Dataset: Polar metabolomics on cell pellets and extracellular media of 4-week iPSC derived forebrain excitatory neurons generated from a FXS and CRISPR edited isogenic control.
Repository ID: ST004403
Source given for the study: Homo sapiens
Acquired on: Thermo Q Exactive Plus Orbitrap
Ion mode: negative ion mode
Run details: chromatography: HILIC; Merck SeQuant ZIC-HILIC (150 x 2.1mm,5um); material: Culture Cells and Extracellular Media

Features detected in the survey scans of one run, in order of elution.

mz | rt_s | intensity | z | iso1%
212.075 | 166 | 1.1e5 | - | -
117.019 | 167 | 2.5e5 | - | -
184.097 | 170 | 8.2e4 | - | -
116.927 | 172 | 2.0e5 | - | -
117.019 | 172 | 1.7e5 | - | -
204.124 | 173 | 8.3e4 | - | -
222.100 | 174 | 3.0e5 | - | -
98.948 | 174 | 1.1e5 | - | -
194.104 | 177 | 1.7e5 | - | -
345.088 | 182 | 8.7e4 | 1 | 13
117.020 | 183 | 1.6e5 | - | -
117.019 | 186 | 2.4e5 | - | -
226.073 | 186 | 1.0e5 | - | -
375.031 | 188 | 3.6e5 | 1 | 20
729.089 | 188 | 1.3e5 | 1 | 62
356.048 | 188 | 9.2e4 | 1 | 19
176.020 | 189 | 4.5e5 | 2 | 22
135.011 | 189 | 1.9e5 | - | -
355.055 | 190 | 2.5e5 | 1 | 12
415.024 | 190 | 1.1e5 | 1 | 17
121.029 | 192 | 4.2e5 | - | -
82.945 | 193 | 2.4e5 | - | -
84.942 | 193 | 1.6e5 | - | -
130.929 | 195 | 1.9e5 | - | -
117.019 | 195 | 1.5e5 | - | -
104.024 | 195 | 9.3e4 | - | -
188.093 | 199 | 2.5e5 | - | -
139.075 | 202 | 8.3e4 | - | -
117.020 | 204 | 1.8e5 | - | -
107.037 | 204 | 1.4e5 | - | -
99.008 | 206 | 8.7e4 | - | -
109.003 | 208 | 8.6e4 | - | -
117.055 | 209 | 9.5e4 | - | -
162.959 | 214 | 2.5e5 | - | -
206.046 | 214 | 9.9e4 | - | -
117.020 | 215 | 1.9e5 | - | -
103.998 | 215 | 7.9e4 | - | -
228.932 | 217 | 1.5e5 | - | -
226.073 | 220 | 1.6e5 | 1 | 4
133.991 | 220 | 1.1e5 | - | -
138.055 | 222 | 1.4e5 | - | -
80.010 | 222 | 1.0e5 | - | -
154.086 | 222 | 9.3e4 | - | -
344.130 | 222 | 8.1e4 | - | -
345.127 | 223 | 3.0e5 | 1 | 16
137.035 | 224 | 6.6e5 | - | -
225.089 | 224 | 4.3e5 | - | -
76.003 | 224 | 4.2e5 | - | -
239.105 | 224 | 2.6e5 | - | -
93.045 | 224 | 2.0e5 | - | -
143.036 | 224 | 1.9e5 | - | -
241.084 | 224 | 1.8e5 | - | -
232.084 | 224 | 1.7e5 | - | -
109.003 | 224 | 1.7e5 | - | -
197.083 | 224 | 1.5e5 | - | -
242.105 | 224 | 1.5e5 | - | -
149.071 | 224 | 1.0e5 | - | -
214.109 | 224 | 9.6e4 | - | -
231.100 | 224 | 9.4e4 | - | -
110.071 | 224 | 9.4e4 | - | -
137.054 | 224 | 9.4e4 | - | -
122.060 | 224 | 9.1e4 | - | -
192.089 | 224 | 8.0e4 | - | -
221.068 | 224 | 8.0e4 | - | -
215.057 | 224 | 7.9e4 | - | -
175.098 | 224 | 7.7e4 | - | -
259.095 | 224 | 7.7e4 | - | -
257.116 | 224 | 1.2e5 | - | -
189.078 | 225 | 7.2e5 | 1 | 10
172.062 | 225 | 6.8e5 | - | -
108.019 | 225 | 6.3e5 | - | -
173.046 | 225 | 6.1e5 | - | -
146.035 | 225 | 5.5e5 | - | -
96.055 | 225 | 4.9e5 | - | -
133.040 | 225 | 4.8e5 | - | -
184.062 | 225 | 4.4e5 | - | -
94.003 | 225 | 3.8e5 | - | -
214.073 | 225 | 3.7e5 | - | -
117.020 | 225 | 3.5e5 | - | -
164.082 | 225 | 3.3e5 | - | -
212.094 | 225 | 3.2e5 | - | -
203.093 | 225 | 3.0e5 | - | -
110.043 | 225 | 2.7e5 | - | -
178.061 | 225 | 2.7e5 | - | -
158.072 | 225 | 2.6e5 | - | -
191.093 | 225 | 2.5e5 | - | -
200.057 | 225 | 2.5e5 | - | -
115.014 | 225 | 2.5e5 | - | -
158.035 | 225 | 2.3e5 | - | -
76.987 | 225 | 2.2e5 | - | -
176.082 | 225 | 2.2e5 | - | -
104.024 | 225 | 2.1e5 | - | -
182.047 | 225 | 2.1e5 | - | -
100.998 | 225 | 1.9e5 | - | -
92.032 | 225 | 1.7e5 | - | -
166.050 | 225 | 1.6e5 | - | -
144.019 | 225 | 1.6e5 | - | -
218.068 | 225 | 1.6e5 | - | -
144.066 | 225 | 1.6e5 | - | -
106.036 | 225 | 1.5e5 | - | -
213.078 | 225 | 1.5e5 | - | -
97.003 | 225 | 1.5e5 | - | -
180.041 | 225 | 1.3e5 | - | -
158.054 | 225 | 1.3e5 | - | -
119.048 | 225 | 1.2e5 | - | -
124.014 | 225 | 1.2e5 | - | -
106.044 | 225 | 1.1e5 | - | -
160.070 | 225 | 1.1e5 | - | -
195.067 | 225 | 1.1e5 | - | -
84.019 | 225 | 1.1e5 | - | -
174.041 | 225 | 9.9e4 | - | -
85.003 | 225 | 9.9e4 | - | -
197.058 | 225 | 9.8e4 | - | -
123.066 | 225 | 9.7e4 | - | -
121.003 | 225 | 9.2e4 | - | -
129.045 | 225 | 9.2e4 | - | -
119.035 | 225 | 9.2e4 | - | -
151.070 | 225 | 9.1e4 | - | -
182.056 | 225 | 9.1e4 | - | -
217.084 | 225 | 9.1e4 | - | -
160.087 | 225 | 8.8e4 | - | -
112.998 | 225 | 8.7e4 | - | -
155.070 | 225 | 8.7e4 | - | -
253.121 | 225 | 8.4e4 | - | -
215.068 | 225 | 8.2e4 | - | -
199.098 | 225 | 8.0e4 | - | -
103.029 | 225 | 8.0e4 | - | -
179.093 | 225 | 7.8e4 | - | -
92.013 | 225 | 7.7e4 | - | -
85.039 | 225 | 7.7e4 | - | -
199.081 | 225 | 7.6e4 | - | -
174.077 | 227 | 6.5e5 | - | -
228.089 | 227 | 3.0e5 | - | -
243.100 | 227 | 2.2e5 | - | -
255.100 | 227 | 1.8e5 | - | -
229.084 | 227 | 1.8e5 | - | -
227.104 | 227 | 1.3e5 | - | -
106.048 | 227 | 1.2e5 | - | -
244.084 | 227 | 1.1e5 | - | -
106.043 | 227 | 1.1e5 | - | -
164.057 | 227 | 1.0e5 | - | -
227.068 | 227 | 1.0e5 | - | -
72.992 | 227 | 9.9e4 | - | -
213.186 | 227 | 9.3e4 | - | -
264.101 | 227 | 8.9e4 | - | -
234.100 | 227 | 8.0e4 | - | -
126.904 | 227 | 7.9e4 | - | -
226.084 | 227 | 7.6e4 | - | -
224.104 | 231 | 9.5e4 | - | -
136.990 | 235 | 2.0e5 | - | -
94.003 | 238 | 4.9e5 | - | -
135.019 | 238 | 2.2e5 | - | -
104.024 | 238 | 2.2e5 | - | -
94.040 | 238 | 1.4e5 | - | -
132.029 | 238 | 1.1e5 | - | -
126.019 | 238 | 1.1e5 | - | -
174.041 | 238 | 9.2e4 | - | -
194.057 | 238 | 8.7e4 | - | -
187.062 | 240 | 7.3e5 | - | -
177.077 | 240 | 7.2e5 | - | -
111.055 | 240 | 6.9e5 | - | -
138.066 | 240 | 6.9e5 | - | -
202.073 | 240 | 6.2e5 | - | -
108.055 | 240 | 6.1e5 | - | -
116.024 | 240 | 6.0e5 | - | -
111.019 | 240 | 5.7e5 | - | -
134.071 | 240 | 5.7e5 | - | -
161.046 | 240 | 5.6e5 | - | -
76.003 | 240 | 5.0e5 | - | -
123.019 | 240 | 5.0e5 | - | -
150.030 | 240 | 5.0e5 | - | -
117.020 | 240 | 5.0e5 | - | -
135.055 | 240 | 4.9e5 | - | -
97.039 | 240 | 4.9e5 | - | -
164.046 | 240 | 4.8e5 | - | -
185.083 | 240 | 4.8e5 | - | -
161.082 | 240 | 4.7e5 | - | -
225.089 | 240 | 4.7e5 | - | -
200.094 | 240 | 4.5e5 | - | -
135.030 | 240 | 4.5e5 | - | -
96.008 | 240 | 4.3e5 | - | -
191.057 | 240 | 4.2e5 | - | -
152.046 | 240 | 4.2e5 | - | -
115.014 | 240 | 4.1e5 | - | -
135.067 | 240 | 4.1e5 | - | -
138.030 | 240 | 4.0e5 | - | -
119.060 | 240 | 3.8e5 | - | -
100.998 | 240 | 3.6e5 | - | -
139.050 | 240 | 3.6e5 | - | -
133.059 | 240 | 3.4e5 | - | -
162.078 | 240 | 3.2e5 | - | -
151.050 | 240 | 3.2e5 | - | -
76.987 | 240 | 3.0e5 | - | -
160.062 | 240 | 3.0e5 | - | -
179.057 | 240 | 2.8e5 | - | -
140.046 | 240 | 2.8e5 | - | -
151.062 | 240 | 2.8e5 | - | -
127.050 | 240 | 2.7e5 | - | -
98.035 | 240 | 2.7e5 | - | -
162.030 | 240 | 2.5e5 | - | -
